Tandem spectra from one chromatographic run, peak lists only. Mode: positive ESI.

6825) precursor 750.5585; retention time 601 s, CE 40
88.1129:100 88.1261:1 301.7859:1

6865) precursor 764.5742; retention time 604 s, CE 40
60.0817:9 102.1284:100 301.7924:1

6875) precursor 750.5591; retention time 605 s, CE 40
88.1128:100 301.7971:2

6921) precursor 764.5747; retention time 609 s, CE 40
60.0817:8 102.1284:100

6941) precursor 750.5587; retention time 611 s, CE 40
88.1128:100

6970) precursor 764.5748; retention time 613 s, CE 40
60.0816:9 102.1283:100

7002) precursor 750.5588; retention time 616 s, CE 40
88.1128:100

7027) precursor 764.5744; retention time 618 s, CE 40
60.0817:9 102.1284:100 102.1491:1

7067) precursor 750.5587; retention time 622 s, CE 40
88.1128:100

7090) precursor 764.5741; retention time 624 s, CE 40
60.0817:8 102.1284:100 301.8058:1

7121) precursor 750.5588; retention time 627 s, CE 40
88.1128:100 301.7885:1

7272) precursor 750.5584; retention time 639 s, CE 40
88.1128:100

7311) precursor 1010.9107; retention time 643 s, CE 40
85.1020:9 88.1131:2 102.1284:100 301.8023:1

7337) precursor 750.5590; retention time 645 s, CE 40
88.1129:100

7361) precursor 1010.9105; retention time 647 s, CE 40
74.0973:1 85.1020:12 102.1284:100 665.5888:1

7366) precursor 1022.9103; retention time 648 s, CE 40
71.0865:2 88.1129:100 102.1284:5 301.8123:1

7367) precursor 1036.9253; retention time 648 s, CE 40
85.1020:11 88.1129:1 102.1284:100

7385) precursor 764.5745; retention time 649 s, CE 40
60.0817:8 102.1284:100 301.8022:1

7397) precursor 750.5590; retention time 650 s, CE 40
88.1128:100

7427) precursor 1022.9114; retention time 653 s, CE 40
71.0864:2 88.1128:100 102.1282:2

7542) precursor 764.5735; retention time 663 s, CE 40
60.0817:9 102.1284:100

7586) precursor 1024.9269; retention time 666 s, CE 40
71.0864:2 88.1129:100 102.1286:2 301.7862:1

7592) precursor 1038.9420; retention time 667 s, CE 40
85.1020:9 102.1283:100

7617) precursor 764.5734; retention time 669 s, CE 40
60.0817:8 102.1284:100

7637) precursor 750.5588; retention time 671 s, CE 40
88.1128:100

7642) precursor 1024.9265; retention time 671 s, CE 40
71.0864:2 88.1129:100

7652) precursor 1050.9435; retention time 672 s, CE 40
88.1128:100 102.1286:2

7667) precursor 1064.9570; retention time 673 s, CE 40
74.0970:2 85.1020:11 102.1283:100

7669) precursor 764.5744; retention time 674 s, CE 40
60.0817:9 102.1283:100 301.7806:1

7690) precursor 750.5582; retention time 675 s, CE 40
88.1128:100 301.7837:1

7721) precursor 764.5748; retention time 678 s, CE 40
60.0817:9 102.1283:100

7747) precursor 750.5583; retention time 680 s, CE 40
88.1129:100 88.1261:1

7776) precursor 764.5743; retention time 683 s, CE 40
60.0817:8 102.1284:100 301.7916:1

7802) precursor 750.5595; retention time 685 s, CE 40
88.1128:100

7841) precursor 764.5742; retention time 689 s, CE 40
60.0817:9 102.1283:100 301.7968:1

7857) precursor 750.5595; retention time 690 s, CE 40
88.1128:100

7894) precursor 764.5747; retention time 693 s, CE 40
60.0817:8 102.1283:100 301.7876:1

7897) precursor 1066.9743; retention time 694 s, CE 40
74.0973:3 85.1019:11 88.1128:10 102.1283:100

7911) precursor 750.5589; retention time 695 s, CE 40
88.1128:100 301.7934:1

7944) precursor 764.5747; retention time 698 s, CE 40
60.0817:9 102.1284:100 301.7832:1

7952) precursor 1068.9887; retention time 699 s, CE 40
85.1020:12 88.1127:2 102.1284:100

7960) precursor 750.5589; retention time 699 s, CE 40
88.1129:100

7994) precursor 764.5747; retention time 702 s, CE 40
60.0817:9 102.1284:100 301.7973:1

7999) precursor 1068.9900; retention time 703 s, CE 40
85.1020:11 102.1284:100 301.7888:1

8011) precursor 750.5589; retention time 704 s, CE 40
88.1129:100 88.1262:1 301.7928:1

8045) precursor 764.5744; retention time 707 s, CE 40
60.0817:8 102.1283:100

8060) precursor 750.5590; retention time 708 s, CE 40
88.1128:100

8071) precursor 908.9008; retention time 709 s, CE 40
71.0865:3 88.1128:100 301.8023:2

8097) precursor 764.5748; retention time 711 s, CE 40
60.0817:9 102.1284:100 102.1453:1

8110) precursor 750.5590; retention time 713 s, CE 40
88.1128:100 369.3528:1

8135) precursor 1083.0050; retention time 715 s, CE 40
85.1018:1 88.1129:100 102.1284:7 301.7808:2

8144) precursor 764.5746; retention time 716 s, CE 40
60.0817:9 102.1284:100

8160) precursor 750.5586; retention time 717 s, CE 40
88.1128:100 88.1263:1

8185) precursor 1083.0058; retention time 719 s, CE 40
88.1129:100 88.1260:1 102.1285:4 301.7983:2

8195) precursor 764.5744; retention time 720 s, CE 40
60.0817:9 102.1284:100

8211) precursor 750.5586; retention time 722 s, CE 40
88.1128:100

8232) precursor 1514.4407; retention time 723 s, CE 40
105.0705:11 107.0861:7 109.1017:14 119.0859:8 121.1015:7 123.1175:6 133.1015:7 135.1171:12 147.1170:20 149.1326:8 161.1327:18 175.1482:8 201.1638:3 203.1797:4 215.1792:5 243.2118:4 369.3520:100 370.3552:37

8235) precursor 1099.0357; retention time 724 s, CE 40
85.1020:7 102.1284:100

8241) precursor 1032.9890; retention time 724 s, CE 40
88.1128:100 102.1284:3 775.6615:2

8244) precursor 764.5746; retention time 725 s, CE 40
60.0817:9 102.1284:100

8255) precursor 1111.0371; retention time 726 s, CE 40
88.1129:100 102.1285:7 301.7980:3

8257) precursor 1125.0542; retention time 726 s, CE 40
85.1020:8 88.1129:5 102.1284:100

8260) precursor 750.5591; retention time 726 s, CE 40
88.1129:100

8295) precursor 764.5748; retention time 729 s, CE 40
60.0817:9 102.1283:100

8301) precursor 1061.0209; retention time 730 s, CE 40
88.1128:100 102.1284:4

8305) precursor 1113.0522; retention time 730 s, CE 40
88.1128:100 102.1283:4

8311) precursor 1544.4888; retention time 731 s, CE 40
107.0861:7 109.1017:13 119.0860:8 121.1015:7 123.1172:5 133.1015:8 135.1171:13 147.1171:19 149.1328:7 161.1327:17 175.1483:8 189.1640:4 203.1797:3 215.1792:4 243.2114:4 259.2426:3 369.3520:100 370.3553:35

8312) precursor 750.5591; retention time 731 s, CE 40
88.1128:100

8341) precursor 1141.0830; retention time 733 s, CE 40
88.1128:100 102.1284:6 301.8011:3

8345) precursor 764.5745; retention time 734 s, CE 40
60.0817:9 102.1283:100

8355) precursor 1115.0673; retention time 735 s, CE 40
88.1128:100 102.1283:7 301.7963:2

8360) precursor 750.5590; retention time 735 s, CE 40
88.1128:100

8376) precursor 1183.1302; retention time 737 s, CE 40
85.1019:7 88.1127:4 102.1283:100 301.7888:3

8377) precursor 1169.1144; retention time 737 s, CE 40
88.1128:100 102.1284:4 210.1103:1

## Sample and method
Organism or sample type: Homo sapiens
Instrument: Thermo Q Exactive HF hybrid Orbitrap
Sample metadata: time: 4 days; treatment: mock infection (DMEM only); material: A549 cells; strain: A549
Project: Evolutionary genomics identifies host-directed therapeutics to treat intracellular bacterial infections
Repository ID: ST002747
